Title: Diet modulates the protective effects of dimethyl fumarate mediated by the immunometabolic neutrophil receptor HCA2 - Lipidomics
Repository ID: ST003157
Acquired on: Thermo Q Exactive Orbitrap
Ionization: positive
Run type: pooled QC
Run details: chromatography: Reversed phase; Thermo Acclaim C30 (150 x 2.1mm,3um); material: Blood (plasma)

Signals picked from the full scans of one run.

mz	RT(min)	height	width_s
605.585	13.36	2.9e6	12
778.619	13.36	2.3e6	12
609.534	13.36	1.8e6	12
875.624	13.36	1.1e6	14
626.514	13.36	9.7e5	12
844.619	13.36	9.4e5	17
1197.086	13.36	7.2e5	10
678.528	13.36	4.6e5	12
800.559	13.36	4.4e5	17
1395.187	13.36	4.0e5	10
346.333	13.36	3.9e5	12
576.572	13.36	3.3e5	12
821.623	13.36	3.3e5	18
299.258	13.36	3.2e5	12
968.712	13.36	3.1e5	14
943.612	13.36	3.1e5	16
804.552	13.36	1.9e5	19
989.582	13.36	1.7e5	43
919.624	13.36	1.6e5	22
604.578	13.36	1.6e5	12
569.542	13.40	4.1e5	12
1011.599	13.40	2.3e5	16
900.685	13.40	1.9e5	14
633.616	13.40	1.9e5	10
746.571	13.45	2.9e6	14
798.638	13.45	2.6e6	23
605.551	13.45	1.4e6	14
768.554	13.45	7.7e5	14
890.665	13.45	5.7e5	19
837.683	13.45	4.1e5	15
662.574	13.45	3.6e5	31
790.536	13.45	3.5e5	11
603.497	13.45	3.3e5	13
858.523	13.45	1.8e5	11
926.510	13.45	1.6e5	11
824.653	13.48	2.8e6	24
667.529	13.48	1.3e6	20
1470.908	13.48	4.1e5	12
641.588	13.48	3.4e5	14
1492.890	13.48	2.5e5	14
